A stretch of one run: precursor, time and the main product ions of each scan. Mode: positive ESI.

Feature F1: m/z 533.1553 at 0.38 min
161.0276 -- 4
170.0370 -- 3
182.0333 -- 11
191.0381 -- 43
200.0432 -- 19
209.0490 -- 3
242.0530 -- 4
251.0547 -- 4
263.0593 -- 20
272.0647 -- 38
273.0657 -- 4
279.0382 -- 7
281.0679 -- 19
321.0497 -- 14
323.0811 -- 5
332.0832 -- 3
344.0843 -- 12
353.0918 -- 38
354.0936 -- 3
362.0976 -- 100
363.0975 -- 9
381.0713 -- 7

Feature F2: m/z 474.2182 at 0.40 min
86.0955 -- 16
87.0935 -- 2
89.0707 -- 3
91.0344 -- 5
116.0323 -- 4
132.0719 -- 7
132.1013 -- 100
133.0577 -- 5
133.1069 -- 5
134.0459 -- 6
138.0606 -- 3
145.0467 -- 18
163.0008 -- 2
163.0595 -- 10
201.0706 -- 2
209.0104 -- 2
221.0178 -- 2
253.0740 -- 3
267.0436 -- 3
273.0995 -- 3
277.0925 -- 3
363.0987 -- 2

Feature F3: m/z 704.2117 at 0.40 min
145.0487 -- 3
163.0593 -- 11
272.0653 -- 2
325.1130 -- 4
353.0923 -- 4
362.0969 -- 26
363.0972 -- 2
365.1052 -- 100
366.1085 -- 6

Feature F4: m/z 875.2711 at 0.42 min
353.0926 -- 6
362.0962 -- 100
363.0989 -- 9
533.1536 -- 13
533.6561 -- 5

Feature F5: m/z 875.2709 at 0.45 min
272.0653 -- 2
353.0925 -- 4
362.0963 -- 100
363.1004 -- 8
533.1537 -- 14
533.6558 -- 5

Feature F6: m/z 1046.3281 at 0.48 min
163.0581 -- 5
325.1131 -- 5
343.1227 -- 4
362.0968 -- 100
363.0975 -- 8
365.1062 -- 14
533.1568 -- 35
533.6553 -- 18
534.1519 -- 7

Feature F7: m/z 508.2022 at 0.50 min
85.0261 -- 3
103.0529 -- 7
104.0559 -- 3
107.0393 -- 2
115.0413 -- 2
120.0801 -- 100
121.0848 -- 5
131.0500 -- 6
132.1034 -- 2
145.0512 -- 5
149.0572 -- 7
149.0800 -- 2
150.0622 -- 3
166.0864 -- 93
166.1579 -- 2
167.0563 -- 3
167.0906 -- 3
200.0412 -- 5
255.0710 -- 2
337.0312 -- 3
365.1021 -- 13
366.1057 -- 3

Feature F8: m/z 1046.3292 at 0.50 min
163.0599 -- 4
325.1109 -- 4
326.1222 -- 2
343.1255 -- 5
362.0962 -- 100
363.0969 -- 6
365.1056 -- 20
366.1084 -- 3
533.1542 -- 50
533.6580 -- 17
534.1569 -- 9
534.6652 -- 3

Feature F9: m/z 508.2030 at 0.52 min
91.0360 -- 5
103.0533 -- 13
107.0515 -- 3
120.0800 -- 100
121.0821 -- 8
129.0486 -- 2
131.0503 -- 3
138.0529 -- 4
138.0818 -- 2
149.0610 -- 2
166.0865 -- 57
167.0882 -- 4
186.0755 -- 2
191.0363 -- 4
200.0384 -- 2
279.0381 -- 3
305.0715 -- 2
365.1058 -- 16
436.1245 -- 3
455.9963 -- 2

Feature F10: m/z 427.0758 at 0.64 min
98.9771 -- 12
153.0069 -- 8
164.9848 -- 8
170.9980 -- 22
177.0074 -- 19
182.0307 -- 7
182.9957 -- 8
189.0061 -- 12
191.0327 -- 9
195.0176 -- 12
201.0057 -- 23
203.0198 -- 10
207.0169 -- 12
219.0180 -- 11
237.0312 -- 10
242.1072 -- 8
261.0272 -- 73
262.0210 -- 8
272.0589 -- 19
279.0400 -- 100
297.0518 -- 14
321.0452 -- 9

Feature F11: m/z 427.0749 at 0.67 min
98.9794 -- 8
146.9972 -- 7
170.9943 -- 8
177.0032 -- 29
189.0083 -- 25
190.0044 -- 7
191.0323 -- 11
195.0145 -- 8
201.0031 -- 11
213.0011 -- 8
215.0125 -- 8
217.0747 -- 7
219.0159 -- 26
237.0277 -- 17
255.0377 -- 8
261.0295 -- 82
279.0374 -- 100
281.0710 -- 16
302.0780 -- 7
341.2497 -- 9
353.0988 -- 8
362.0989 -- 14

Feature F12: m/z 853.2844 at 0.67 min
168.0709 -- 4
186.0736 -- 7
204.0871 -- 16
231.0202 -- 2
261.0284 -- 3
337.0894 -- 2
337.2649 -- 2
362.0952 -- 7
363.1007 -- 3
365.1040 -- 10
366.1398 -- 9
391.0404 -- 3
435.1278 -- 2
436.1421 -- 2
455.1092 -- 3
483.1002 -- 3
501.5977 -- 3
511.1626 -- 100
512.1672 -- 11
513.1696 -- 2
521.0457 -- 3
574.1066 -- 4

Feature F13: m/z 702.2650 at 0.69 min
127.0376 -- 3
145.0488 -- 8
163.0601 -- 22
191.0361 -- 3
263.0621 -- 6
272.0642 -- 10
281.0692 -- 7
325.1122 -- 10
326.1205 -- 2
343.1275 -- 3
344.0873 -- 4
353.0908 -- 18
362.0968 -- 100
363.0973 -- 7
365.1034 -- 13

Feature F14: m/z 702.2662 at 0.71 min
91.0396 -- 2
145.0491 -- 12
163.0604 -- 30
164.0660 -- 2
191.0359 -- 2
263.0611 -- 3
272.0641 -- 9
281.0685 -- 6
325.1122 -- 14
343.1232 -- 4
353.0928 -- 18
354.0891 -- 2
362.0963 -- 100
363.0978 -- 7
365.1064 -- 19

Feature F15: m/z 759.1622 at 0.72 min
161.0062 -- 7
203.0427 -- 7
205.0250 -- 9
261.0320 -- 23
279.0410 -- 46
280.0475 -- 10
321.0484 -- 59
322.0523 -- 15
365.1137 -- 7
381.0614 -- 6
386.0951 -- 8
406.0500 -- 7
417.0487 -- 42
435.0580 -- 76
437.0530 -- 15
483.0997 -- 100
484.1093 -- 14
507.5486 -- 7
529.8307 -- 7
543.1251 -- 8
603.1517 -- 20
604.1440 -- 17

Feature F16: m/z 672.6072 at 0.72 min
167.0307 -- 6
170.0353 -- 7
182.0363 -- 15
191.0407 -- 9
200.0444 -- 16
212.9971 -- 7
219.0162 -- 7
242.0544 -- 9
261.0262 -- 7
263.0587 -- 22
272.0629 -- 28
281.0697 -- 32
321.0523 -- 13
333.0470 -- 8
344.0837 -- 12
353.0930 -- 58
362.0959 -- 100
363.0992 -- 7
365.1159 -- 11
393.0684 -- 10
483.1000 -- 13
622.0315 -- 12

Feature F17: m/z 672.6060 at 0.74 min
145.0458 -- 8
163.0572 -- 10
182.0322 -- 12
191.0376 -- 28
200.0445 -- 20
227.0496 -- 6
261.0274 -- 8
263.0588 -- 26
272.0628 -- 46
281.0689 -- 24
296.0804 -- 7
321.0508 -- 14
353.0864 -- 41
362.0969 -- 100
363.1079 -- 8
364.0905 -- 9
365.1013 -- 8
375.0452 -- 7
378.0309 -- 7
381.0716 -- 17
439.9983 -- 7
622.0286 -- 7

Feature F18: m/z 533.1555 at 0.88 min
143.0182 -- 5
161.0351 -- 10
182.0342 -- 14
189.0401 -- 5
191.0390 -- 20
200.0416 -- 16
239.0500 -- 5
242.0605 -- 7
261.0280 -- 18
263.0623 -- 27
264.0521 -- 6
272.0650 -- 28
279.0415 -- 11
281.0677 -- 13
321.0468 -- 11
344.0851 -- 9
353.0938 -- 28
353.6945 -- 5
362.0951 -- 100
363.0989 -- 8
364.0928 -- 7
381.0703 -- 8

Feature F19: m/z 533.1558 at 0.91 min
170.0327 -- 5
173.0822 -- 5
182.0356 -- 16
191.0372 -- 35
200.0428 -- 13
237.0371 -- 5
261.0287 -- 23
263.0612 -- 33
272.0643 -- 38
279.0386 -- 19
281.0683 -- 16
321.0558 -- 23
323.0750 -- 8
332.0871 -- 5
344.0847 -- 25
345.0965 -- 7
353.0928 -- 61
362.0960 -- 100
363.0963 -- 10
365.1071 -- 10
381.0620 -- 11
390.9499 -- 5

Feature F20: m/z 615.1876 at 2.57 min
226.0304 -- 2
279.0949 -- 4
301.0743 -- 17
333.0970 -- 2
336.0581 -- 2
337.1044 -- 100
338.1058 -- 16
343.0163 -- 2
379.0158 -- 2
466.0858 -- 2
473.4002 -- 2
490.5357 -- 3

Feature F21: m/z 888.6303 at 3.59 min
120.0814 -- 11
173.0907 -- 5
183.1490 -- 28
189.1244 -- 6
191.1161 -- 18
211.1422 -- 22
212.1466 -- 12
215.1447 -- 4
219.1147 -- 10
240.1321 -- 7
286.1760 -- 100
287.1767 -- 8
348.1596 -- 7
349.1543 -- 5
419.7486 -- 5
477.2001 -- 10
622.0285 -- 7
751.3650 -- 5
774.3574 -- 5
798.8093 -- 5
844.8467 -- 5
874.7295 -- 4

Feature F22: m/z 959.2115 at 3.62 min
183.1481 -- 24
189.1186 -- 5
190.1201 -- 3
197.1264 -- 3
211.1431 -- 19
212.1488 -- 5
213.1489 -- 3
240.0972 -- 4
252.1385 -- 3
286.1754 -- 100
287.1800 -- 15
288.1830 -- 5
385.2451 -- 8
634.9649 -- 3
721.6657 -- 4
787.6126 -- 4
831.1255 -- 4
858.3947 -- 4
887.9317 -- 4
888.1829 -- 10
888.4279 -- 3
955.7593 -- 4

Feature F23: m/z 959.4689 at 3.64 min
143.1195 -- 2
171.0826 -- 2
171.1107 -- 3
183.1484 -- 26
184.1502 -- 4
187.1440 -- 2
189.1240 -- 7
211.1469 -- 19
212.1475 -- 4
286.1761 -- 100
287.1782 -- 19
385.2463 -- 5
385.3085 -- 2
686.4216 -- 2
729.3398 -- 3
765.0004 -- 2
830.3773 -- 4
846.0252 -- 3
847.4066 -- 2
858.3976 -- 5
858.8973 -- 4
897.3751 -- 2

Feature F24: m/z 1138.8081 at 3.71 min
120.0793 -- 9
183.1481 -- 13
233.0786 -- 9
233.1681 -- 7
271.2203 -- 7
286.1754 -- 100
287.1776 -- 15
332.1994 -- 10
385.2612 -- 10
626.7007 -- 7
954.1127 -- 9
967.0809 -- 10
972.9717 -- 10
975.4500 -- 8
980.0852 -- 7
1009.4847 -- 6
1037.4458 -- 7
1046.8059 -- 7
1067.3237 -- 6
1067.5204 -- 6
1067.7800 -- 7
1104.0151 -- 8

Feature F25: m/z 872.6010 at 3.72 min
86.0944 -- 6
147.0768 -- 4
157.1328 -- 27
183.1486 -- 25
184.1520 -- 4
185.1287 -- 11
189.1204 -- 6
211.1418 -- 35
212.1467 -- 8
227.0666 -- 8
244.0882 -- 5
286.1755 -- 100
287.1764 -- 19
288.1771 -- 4
313.1811 -- 6
428.2109 -- 12
486.2738 -- 4
521.7874 -- 4
681.3223 -- 4
735.3943 -- 4
774.8661 -- 4
797.4098 -- 5

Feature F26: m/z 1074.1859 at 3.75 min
183.1475 -- 15
183.1714 -- 4
195.0856 -- 4
211.1424 -- 19
244.0951 -- 11
286.1743 -- 100
287.1801 -- 17
315.1227 -- 5
385.2459 -- 4
401.2330 -- 4
471.1696 -- 4
823.4255 -- 4
845.7293 -- 7
890.0626 -- 4
903.3975 -- 4
940.0951 -- 10
940.4395 -- 10
941.1693 -- 4
978.7728 -- 5
979.1158 -- 10
979.4786 -- 5
979.8034 -- 4

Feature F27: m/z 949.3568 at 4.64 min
101.0697 -- 24
110.0716 -- 31
169.1334 -- 28
183.1488 -- 94
185.1657 -- 73
205.1194 -- 50
211.1437 -- 100
213.1633 -- 53
226.1208 -- 60
282.1789 -- 21
297.1914 -- 21
310.2111 -- 65
325.1869 -- 42
354.1806 -- 49
355.1858 -- 27
379.1721 -- 25
408.2176 -- 22
453.2466 -- 80
454.2461 -- 27
519.2723 -- 22
552.3087 -- 26
862.4779 -- 26

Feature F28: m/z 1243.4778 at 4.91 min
169.0969 -- 28
169.1320 -- 32
183.1505 -- 36
211.1429 -- 58
226.1174 -- 100
244.1610 -- 45
268.1654 -- 64
318.1500 -- 33
340.1634 -- 61
367.2314 -- 33
410.2378 -- 51
437.2148 -- 49
453.2428 -- 35
465.2159 -- 25
473.2366 -- 31
480.3130 -- 34
566.3309 -- 54
584.3084 -- 45
677.3918 -- 32
776.4603 -- 25
1167.6143 -- 40
1168.6144 -- 26

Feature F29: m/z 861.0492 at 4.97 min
129.1026 -- 28
169.1301 -- 21
183.1490 -- 57
198.1245 -- 22
211.1425 -- 47
217.1316 -- 18
226.1177 -- 100
227.1199 -- 25
233.1269 -- 20
245.1250 -- 16
323.1733 -- 21
327.1639 -- 19
339.1998 -- 16
354.1763 -- 29
436.2522 -- 20
453.2506 -- 18
507.2220 -- 18
511.2898 -- 18
598.3006 -- 20
604.3317 -- 18
625.3776 -- 16
729.4047 -- 20

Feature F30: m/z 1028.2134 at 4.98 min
115.0883 -- 35
138.0537 -- 18
169.1346 -- 19
183.1475 -- 72
197.1270 -- 20
198.1259 -- 32
200.1411 -- 20
211.1462 -- 54
226.1194 -- 100
245.1294 -- 42
309.1518 -- 19
323.1723 -- 18
339.1966 -- 19
354.1768 -- 31
359.2097 -- 16
366.1444 -- 19
408.2541 -- 16
436.2632 -- 22
578.2933 -- 20
624.3841 -- 21
716.3685 -- 20
946.5312 -- 17

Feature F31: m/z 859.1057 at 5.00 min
101.0700 -- 14
110.0714 -- 18
115.0847 -- 14
129.1016 -- 21
169.1319 -- 13
183.1495 -- 49
197.1283 -- 11
198.1227 -- 19
211.1432 -- 36
217.1331 -- 13
226.1184 -- 100
226.1562 -- 18
268.1658 -- 11
323.1737 -- 25
327.1678 -- 11
354.1771 -- 21
396.2257 -- 12
436.2552 -- 11
453.2469 -- 14
511.2898 -- 11
598.3082 -- 14
624.3737 -- 20

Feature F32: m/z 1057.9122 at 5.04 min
169.0968 -- 13
169.1322 -- 17
183.1484 -- 44
197.1263 -- 11
198.1234 -- 19
211.1449 -- 56
226.1184 -- 100
226.1515 -- 20
227.1216 -- 13
233.1317 -- 17
323.1721 -- 24
339.2064 -- 14
340.1613 -- 12
436.2544 -- 24
440.2520 -- 16
453.2418 -- 19
507.2266 -- 14
511.2853 -- 17
566.3303 -- 12
624.3806 -- 13
697.3720 -- 18
729.4055 -- 11

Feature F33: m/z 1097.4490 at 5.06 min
84.0436 -- 15
110.0697 -- 15
115.0854 -- 23
169.0968 -- 21
169.1320 -- 19
183.1485 -- 54
197.1292 -- 23
198.1243 -- 27
211.1420 -- 50
226.1172 -- 100
245.1258 -- 23
309.1558 -- 26
323.1736 -- 28
324.2263 -- 15
327.1669 -- 20
339.2055 -- 25
436.2532 -- 43
440.2552 -- 15
453.2422 -- 15
572.3088 -- 15
624.3705 -- 23
1060.6317 -- 22

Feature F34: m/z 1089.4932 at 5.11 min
183.1483 -- 51
197.1263 -- 18
198.1213 -- 21
211.1463 -- 35
226.1176 -- 100
227.1197 -- 23
245.1288 -- 17
261.1262 -- 19
268.1719 -- 17
323.1689 -- 26
324.2274 -- 20
339.2089 -- 22
340.1922 -- 18
396.2211 -- 17
422.2410 -- 19
436.2513 -- 31
437.2486 -- 17
453.2460 -- 19
566.3246 -- 17
578.2935 -- 19
598.2915 -- 21
624.3770 -- 18

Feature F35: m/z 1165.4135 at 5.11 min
183.1480 -- 51
197.1248 -- 21
211.1421 -- 52
226.1188 -- 100
226.1506 -- 19
233.1278 -- 20
252.1056 -- 23
257.1222 -- 29
323.1723 -- 45
408.2671 -- 21
422.2389 -- 25
436.2577 -- 43
440.2503 -- 21
511.2808 -- 32
598.3032 -- 43
624.3682 -- 22
640.3829 -- 27
640.8825 -- 20
697.3690 -- 24
862.4879 -- 20
1059.6119 -- 25
1143.6447 -- 26

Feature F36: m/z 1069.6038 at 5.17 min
183.1480 -- 56
197.1279 -- 17
198.1229 -- 17
211.1418 -- 70
226.1199 -- 100
226.1519 -- 19
309.1567 -- 24
323.1727 -- 37
327.1637 -- 18
339.2014 -- 23
354.1770 -- 35
436.2507 -- 58
452.2816 -- 18
511.2936 -- 30
598.3055 -- 26
624.3693 -- 26
640.3660 -- 37
697.3685 -- 27
753.4433 -- 27
862.4838 -- 18
903.2583 -- 19
905.4833 -- 31

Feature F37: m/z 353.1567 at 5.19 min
109.0279 -- 6
157.1040 -- 6
204.9363 -- 7
205.9872 -- 7
209.0569 -- 7
213.8851 -- 6
233.9627 -- 8
237.1003 -- 15
245.0712 -- 6
263.9842 -- 7
267.1207 -- 10
272.9224 -- 8
283.0027 -- 6
314.9101 -- 6
323.0243 -- 6
323.0573 -- 8
329.9378 -- 6
353.1547 -- 100

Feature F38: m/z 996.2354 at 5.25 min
115.0874 -- 16
183.1481 -- 38
211.1433 -- 43
226.1178 -- 100
227.1171 -- 14
257.1216 -- 15
268.1301 -- 30
282.1914 -- 13
286.1413 -- 18
323.1711 -- 38
327.1666 -- 17
354.1764 -- 30
371.2329 -- 15
399.2288 -- 14
436.2585 -- 23
437.2556 -- 14
453.2503 -- 17
511.2821 -- 28
565.3003 -- 15
624.3696 -- 30
697.3652 -- 15
905.4760 -- 13

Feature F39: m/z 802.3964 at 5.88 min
151.0111 -- 7
199.1314 -- 5
220.0365 -- 32
253.0307 -- 5
268.0687 -- 5
294.0750 -- 5
300.0656 -- 7
337.2742 -- 100
338.2731 -- 44
350.8962 -- 5
412.1050 -- 6
414.8816 -- 5
502.0631 -- 5
525.6282 -- 5
556.3080 -- 7
561.4532 -- 5
586.3169 -- 6
604.3174 -- 6
622.0268 -- 8
623.0376 -- 6
638.2678 -- 5
692.4524 -- 6

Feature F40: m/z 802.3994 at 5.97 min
133.0999 -- 7
134.0636 -- 9
152.0690 -- 14
184.0746 -- 9
188.0920 -- 6
220.0329 -- 12
221.0376 -- 7
229.9870 -- 6
294.0777 -- 10
307.8671 -- 7
337.2772 -- 100
338.2870 -- 8
339.2850 -- 6
418.4449 -- 6
538.2911 -- 12
556.3010 -- 48
557.3008 -- 18
586.3110 -- 16
587.3090 -- 12
598.0960 -- 6
604.3267 -- 15
672.1069 -- 6

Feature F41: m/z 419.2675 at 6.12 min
211.1012 -- 12
229.1105 -- 21
247.1210 -- 54
248.1244 -- 4
265.1319 -- 100
266.1330 -- 12
283.1430 -- 11
401.2573 -- 2

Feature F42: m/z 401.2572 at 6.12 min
211.1000 -- 12
229.1115 -- 12
230.1141 -- 2
247.1214 -- 55
248.1262 -- 5
249.1566 -- 8
250.1539 -- 2
265.1322 -- 100
266.1382 -- 6
283.1432 -- 8

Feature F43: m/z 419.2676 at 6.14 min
211.1005 -- 15
229.1107 -- 21
247.1205 -- 56
248.1248 -- 6
265.1316 -- 100
266.1351 -- 12
283.1428 -- 12
419.2669 -- 4

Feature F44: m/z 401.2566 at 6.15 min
109.0299 -- 2
136.9306 -- 4
183.0884 -- 2
211.0999 -- 7
229.1088 -- 10
230.1146 -- 4
247.0832 -- 4
247.1211 -- 37
247.2617 -- 2
248.1248 -- 6
249.1517 -- 16
265.1321 -- 100
266.1391 -- 2
283.1466 -- 10
284.1482 -- 3
309.1714 -- 4
325.1792 -- 2
337.0877 -- 2
339.0917 -- 2
343.2599 -- 2
346.9570 -- 3

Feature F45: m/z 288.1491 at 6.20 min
107.0861 -- 10
123.0866 -- 9
124.9981 -- 7
128.9881 -- 6
165.0057 -- 6
167.0239 -- 7
171.0089 -- 7
185.1288 -- 6
205.0797 -- 7
211.0965 -- 14
227.1631 -- 6
229.1096 -- 35
232.0914 -- 6
243.0308 -- 8
243.0665 -- 6
247.1200 -- 72
248.1208 -- 11
249.1256 -- 6
265.1301 -- 100
265.2045 -- 7
266.1283 -- 13
283.1423 -- 24

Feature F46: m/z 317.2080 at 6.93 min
98.9839 -- 3
131.0599 -- 3
145.0146 -- 5
149.0118 -- 3
149.0595 -- 6
149.9647 -- 3
151.1114 -- 3
174.1250 -- 3
174.9865 -- 3
175.9883 -- 3
177.1246 -- 3
187.1117 -- 3
212.9769 -- 4
239.1297 -- 24
240.1315 -- 8
257.1396 -- 42
275.1535 -- 100
276.1555 -- 22
293.1262 -- 4
293.1642 -- 74
294.1674 -- 12
311.1734 -- 11

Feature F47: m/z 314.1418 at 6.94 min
105.0332 -- 6
105.0685 -- 5
108.9557 -- 6
116.9849 -- 5
135.0092 -- 5
147.1144 -- 5
149.0602 -- 11
151.0201 -- 9
165.0421 -- 5
239.1333 -- 22
245.1492 -- 7
257.1422 -- 35
269.0805 -- 6
271.0952 -- 11
273.1160 -- 9
275.1533 -- 100
276.1572 -- 15
291.1252 -- 8
293.1626 -- 52
294.1731 -- 8
298.1639 -- 7
309.1312 -- 8

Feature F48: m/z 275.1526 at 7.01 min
84.9599 -- 2
120.0479 -- 2
123.1144 -- 1
128.9888 -- 2
134.0218 -- 2
155.0421 -- 2
183.0397 -- 1
205.0746 -- 2
211.1041 -- 1
215.0307 -- 1
230.2417 -- 1
233.1001 -- 1
239.1331 -- 20
240.1432 -- 2
241.1641 -- 2
256.1391 -- 1
257.1414 -- 25
257.2660 -- 1
258.1443 -- 6
273.1751 -- 1
275.1530 -- 100

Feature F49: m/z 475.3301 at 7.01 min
239.1331 -- 14
257.1429 -- 20
258.1444 -- 4
275.1527 -- 100
276.1560 -- 18
293.1641 -- 38
294.1664 -- 7
295.1598 -- 2
311.1707 -- 8
457.3196 -- 3
458.3141 -- 2

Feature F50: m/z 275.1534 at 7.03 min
110.9703 -- 1
111.0158 -- 2
133.0283 -- 2
147.0513 -- 2
149.0203 -- 2
151.0272 -- 2
155.0386 -- 2
165.0038 -- 2
175.0227 -- 1
189.0815 -- 1
190.1075 -- 2
212.2334 -- 1
213.1151 -- 1
225.1160 -- 1
231.0926 -- 1
239.1345 -- 15
240.1389 -- 4
241.1639 -- 2
242.1301 -- 1
257.1418 -- 23
258.1430 -- 3
275.1526 -- 100

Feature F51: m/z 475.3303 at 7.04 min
239.1313 -- 10
257.1427 -- 17
275.1526 -- 100
275.2411 -- 3
276.1543 -- 10
277.1577 -- 3
293.1624 -- 53
294.1650 -- 5
311.1734 -- 3
341.2042 -- 3

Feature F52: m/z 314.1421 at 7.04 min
90.9649 -- 7
105.0337 -- 12
119.0884 -- 18
141.1000 -- 8
146.9727 -- 9
148.9576 -- 7
149.0586 -- 25
158.9815 -- 7
201.0202 -- 7
215.0291 -- 6
239.1299 -- 10
253.1013 -- 6
255.1056 -- 8
257.1417 -- 25
271.1002 -- 12
275.1524 -- 100
276.1560 -- 16
279.1336 -- 7
291.1210 -- 7
293.1644 -- 43
294.1650 -- 20
295.1649 -- 8

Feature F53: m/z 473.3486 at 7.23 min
112.0263 -- 9
131.0006 -- 8
149.0117 -- 20
167.0230 -- 23
185.0305 -- 9
217.1266 -- 48
223.0490 -- 72
224.0533 -- 12
267.1657 -- 14
268.1663 -- 9
285.1734 -- 16
285.2407 -- 8
286.1775 -- 7
303.1838 -- 100
304.1841 -- 15
321.1938 -- 11
322.2266 -- 37
322.7280 -- 8
359.2081 -- 27
360.2112 -- 9
377.2195 -- 36
473.3423 -- 10

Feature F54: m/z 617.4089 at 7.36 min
188.1075 -- 2
190.9758 -- 3
267.1720 -- 4
268.0937 -- 3
274.9267 -- 3
293.9828 -- 3
303.1896 -- 6
304.1667 -- 3
315.1632 -- 100
316.1649 -- 19
317.1625 -- 3
321.1864 -- 3
333.1733 -- 44
334.1750 -- 11
335.1833 -- 4
371.0214 -- 4
389.1853 -- 3
417.1818 -- 2
456.0032 -- 3
477.9902 -- 5
540.0049 -- 12
558.0178 -- 7

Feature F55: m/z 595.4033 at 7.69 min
301.2007 -- 3
317.1792 -- 73
318.1839 -- 15
335.1897 -- 100
336.1939 -- 18
337.1976 -- 3
353.2000 -- 2

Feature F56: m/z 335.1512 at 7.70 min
130.9991 -- 26
140.9854 -- 30
142.9997 -- 13
149.0095 -- 14
151.0063 -- 11
157.0178 -- 14
165.0039 -- 14
167.0000 -- 16
167.0385 -- 12
169.0159 -- 11
170.9966 -- 25
174.9930 -- 16
178.9777 -- 15
184.9845 -- 12
185.0131 -- 17
189.0049 -- 27
203.0212 -- 23
213.0083 -- 11
317.1801 -- 100
318.1842 -- 16
331.1305 -- 12
333.1518 -- 16

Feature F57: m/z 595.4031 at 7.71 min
301.1999 -- 3
317.1791 -- 74
318.1819 -- 13
319.1858 -- 2
319.2137 -- 2
335.1893 -- 100
336.1931 -- 18
337.1955 -- 3
353.2015 -- 5

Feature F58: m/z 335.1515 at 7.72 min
116.9839 -- 17
140.9835 -- 17
149.0076 -- 15
153.9918 -- 17
157.0154 -- 16
158.9984 -- 26
161.0084 -- 13
163.0062 -- 14
165.0089 -- 19
167.0047 -- 18
168.9798 -- 23
171.0097 -- 15
172.9907 -- 17
174.9895 -- 21
179.0176 -- 15
185.0089 -- 18
189.0023 -- 28
199.0229 -- 12
227.0433 -- 12
279.0796 -- 14
317.1777 -- 100
333.1555 -- 23

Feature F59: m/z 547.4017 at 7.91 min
140.0675 -- 5
175.1306 -- 2
184.0794 -- 3
185.9979 -- 2
230.9945 -- 3
259.1201 -- 2
293.1797 -- 20
293.2141 -- 7
294.1867 -- 3
295.1822 -- 2
311.1896 -- 99
312.1925 -- 15
313.1989 -- 5
325.2065 -- 2
329.2014 -- 100
330.2028 -- 18
331.2010 -- 5
363.2026 -- 3
371.2346 -- 2
398.2328 -- 2
477.9934 -- 2
545.3692 -- 3

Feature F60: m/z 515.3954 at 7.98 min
112.0274 -- 7
139.1124 -- 7
149.0135 -- 17
167.0220 -- 29
223.0488 -- 34
231.1409 -- 38
239.2393 -- 9
240.1451 -- 13
295.1940 -- 13
313.2043 -- 31
313.2701 -- 19
315.9948 -- 6
331.2157 -- 88
332.2198 -- 34
349.2279 -- 16
350.2578 -- 100
350.7615 -- 19
352.2550 -- 9
387.2398 -- 52
388.2396 -- 8
405.2477 -- 31
406.2502 -- 8

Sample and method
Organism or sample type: Homo sapiens
MS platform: maXis
Extract: methanol-water (4:1)
Method: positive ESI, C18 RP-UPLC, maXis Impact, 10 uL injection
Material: breast milk
Clinical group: healthy
